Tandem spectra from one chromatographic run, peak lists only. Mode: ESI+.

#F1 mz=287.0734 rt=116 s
140.0646:82 148.0766:76 162.9415:78 242.0526:133 265.0830:90 270.2071:72 277.0899:66 278.0574:66 285.0253:76 287.0762:999

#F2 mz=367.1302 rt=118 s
147.0441:999 148.0470:44 175.0391:49 175.0876:49 203.0802:126 207.0650:155 334.0529:49 365.0891:58 365.1223:85 367.1353:221

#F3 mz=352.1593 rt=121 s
85.0264:276 105.0163:618 127.0374:457 145.0500:608 231.0487:469 249.0608:999 305.0878:407 328.0688:469 347.0984:350 352.1581:602

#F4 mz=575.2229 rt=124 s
146.0603:112 147.0432:142 175.0359:193 176.0718:179 189.1040:223 207.0643:999 207.1132:311 557.2120:250 558.2189:83 575.2227:778

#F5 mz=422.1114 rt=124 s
211.0631:161 251.0911:198 267.0905:162 269.1086:648 277.0742:390 295.0840:373 311.1178:222 313.0942:999 331.1063:302 399.0944:861

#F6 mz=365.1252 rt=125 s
174.0967:106 217.0893:123 237.0228:123 263.1034:109 305.1141:300 323.1242:144 343.0631:132 345.1277:118 346.1284:165 365.1289:999

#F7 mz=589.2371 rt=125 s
147.0450:75 175.0384:118 176.0709:127 177.0534:56 207.0668:325 208.0743:53 221.1302:180 587.2309:67 587.2906:100 589.2377:999

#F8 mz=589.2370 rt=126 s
161.1015:162 175.0397:265 176.0722:184 207.0687:785 261.1085:181 329.0615:277 469.1711:188 587.2133:372 587.2852:240 589.2369:999

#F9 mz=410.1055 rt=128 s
81.0333:111 128.0693:519 145.0505:130 188.0930:999 191.0779:201 313.1380:116 324.1020:201 325.1395:223 366.1099:133 410.1021:777

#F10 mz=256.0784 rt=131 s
142.9675:336 147.1165:361 177.0071:497 189.1252:472 191.0218:432 207.1395:999 219.0156:341 220.9957:437 229.0487:763 256.0793:517

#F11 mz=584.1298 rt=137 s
195.0384:219 207.0646:637 313.0672:513 323.0830:185 369.0127:198 381.0366:181 387.0357:356 405.0495:441 455.1008:332 584.1259:999

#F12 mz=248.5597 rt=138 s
151.0388:999 152.0397:122 177.0089:214 179.0266:111 203.0214:338 221.0307:194 228.0989:120 236.0568:145 237.0522:574 246.0570:436

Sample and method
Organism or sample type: Citrus sinensis
MS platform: maXis 4G
Preparation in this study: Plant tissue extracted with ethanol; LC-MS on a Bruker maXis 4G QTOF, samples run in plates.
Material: Leaf
Genotype: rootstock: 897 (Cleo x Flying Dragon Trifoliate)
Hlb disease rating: 3
Health: Non-Survivor
Strain: Ruby Red
Data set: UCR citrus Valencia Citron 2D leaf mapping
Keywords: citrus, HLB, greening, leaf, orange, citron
